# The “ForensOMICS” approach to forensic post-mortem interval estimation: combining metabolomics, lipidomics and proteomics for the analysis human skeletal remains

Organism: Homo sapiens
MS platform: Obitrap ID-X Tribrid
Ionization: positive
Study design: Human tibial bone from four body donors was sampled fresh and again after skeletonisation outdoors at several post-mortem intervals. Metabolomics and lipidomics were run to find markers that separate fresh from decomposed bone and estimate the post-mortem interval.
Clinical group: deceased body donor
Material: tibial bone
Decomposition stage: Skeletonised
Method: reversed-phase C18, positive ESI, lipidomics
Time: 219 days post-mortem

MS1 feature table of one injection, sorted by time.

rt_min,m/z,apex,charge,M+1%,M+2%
8.27,864.6230,3.4e5,-,-,-
8.27,533.5390,3.4e5,-,-,-
8.27,817.6787,3.3e5,1,37,-
8.27,965.7155,3.3e5,-,-,-
8.27,644.6122,3.1e5,-,-,-
8.27,564.5338,3.0e5,1,46,-
8.27,608.5607,3.0e5,1,52,-
8.27,700.5558,2.9e5,-,-,-
8.27,910.1225,2.9e5,-,-,-
8.27,1053.7675,2.9e5,-,-,-
8.27,480.4257,2.9e5,-,-,-
8.27,908.6487,2.5e5,-,-,-
8.27,598.4879,2.4e5,-,-,-
8.27,586.5164,2.3e5,-,-,-
8.27,630.4752,2.3e5,-,-,-
8.27,695.5099,2.3e5,-,-,-
8.27,833.6391,2.3e5,-,-,-
8.27,568.4774,2.2e5,-,-,-
8.27,1038.7765,2.0e5,-,-,-
8.27,646.4989,2.0e5,-,-,-
8.27,619.4380,1.9e5,-,-,-
8.27,674.5005,1.9e5,-,-,-
8.27,485.3554,1.8e5,-,-,-
8.27,854.6721,1.7e5,-,-,-
8.27,740.6389,1.7e5,-,-,-
8.27,707.4906,1.7e5,-,-,-
8.28,804.6046,3.4e5,-,-,-
8.32,554.5499,4.3e5,1,47,-
8.32,588.5318,3.7e5,1,44,-
8.32,524.4151,3.1e5,-,-,-
8.32,576.5513,2.7e5,-,-,-
8.32,548.5386,2.5e5,-,-,-
8.32,673.9980,2.2e5,-,-,-
8.32,734.6066,2.1e5,-,-,-
8.32,492.8651,2.0e5,-,-,-
8.32,881.1150,2.0e5,-,-,-
8.32,788.6735,2.0e5,1,72,-
8.32,946.6532,1.9e5,-,-,-
8.32,519.7109,1.8e5,-,-,-
8.32,805.6096,1.7e5,-,-,-
8.32,1012.1906,1.7e5,-,-,-
8.32,596.5602,3.0e5,-,-,-
8.32,762.6412,1.8e5,-,-,-
8.32,539.7174,1.8e5,-,-,-
8.34,946.1513,3.7e5,-,-,-
8.34,578.5502,3.1e5,1,39,-
8.34,990.1773,2.1e5,-,-,-
8.34,622.7726,1.8e5,-,-,-
8.34,705.5132,1.6e5,-,-,-
8.37,723.6600,2.2e5,-,-,-
8.38,452.5019,3.1e5,-,-,-
8.38,572.9326,2.1e5,-,-,-
8.38,514.3751,2.0e5,-,-,-
8.38,793.5670,1.9e5,-,-,-
8.38,510.0329,1.9e5,-,-,-
8.38,441.2974,1.7e5,-,-,-
8.40,727.6225,6.3e5,1,50,-
8.40,815.6359,3.2e5,-,-,-
8.40,648.5712,2.8e5,1,63,-
8.40,602.5134,2.7e5,1,61,-
8.41,693.6128,6.5e5,1,56,-
8.41,754.5754,6.5e5,1,58,-
8.41,670.6276,5.5e5,1,59,-
8.41,578.4124,4.6e5,-,-,-
8.41,594.9453,3.0e5,-,-,-
8.41,369.3518,2.9e5,-,-,-
8.41,666.1304,2.8e5,-,-,-
8.41,564.0712,2.2e5,-,-,-
8.41,685.5642,2.0e5,-,-,-
8.41,602.9431,1.9e5,-,-,-
8.41,732.6643,1.8e5,-,-,-
8.41,642.4432,1.8e5,-,-,-
8.42,966.3145,4.1e5,1,76,75
8.42,637.1135,3.9e5,-,-,-
8.42,856.6791,3.8e5,1,68,-
8.42,583.4095,3.4e5,-,-,-
8.42,612.5032,2.5e5,-,-,-
8.42,598.4176,2.3e5,-,-,-
8.42,514.3914,2.1e5,-,-,-
8.42,534.7202,1.7e5,-,-,-
8.43,758.5139,5.3e5,1,51,-
8.43,802.6297,2.7e5,-,-,-
8.43,720.6299,2.4e5,-,-,-
8.43,641.7767,1.7e5,-,-,-
8.43,532.5289,1.7e5,-,-,-
8.43,656.4541,1.7e5,-,-,-
8.44,743.5596,7.9e5,1,40,-
8.44,725.5502,7.2e5,-,-,-
8.44,765.5413,6.4e5,1,40,-
8.44,772.6790,5.1e5,1,51,-
8.44,497.3877,3.2e5,-,-,-
8.44,909.6196,2.9e5,-,-,-
8.44,717.5894,2.7e5,1,67,-
8.44,719.6297,2.4e5,-,-,-
8.44,848.6295,2.2e5,-,-,-
8.44,989.6750,2.0e5,-,-,-
8.44,967.6615,1.9e5,1,76,-
8.44,582.5921,1.9e5,-,-,-
8.44,441.3294,1.7e5,-,-,-
8.46,632.5965,6.5e5,1,48,-
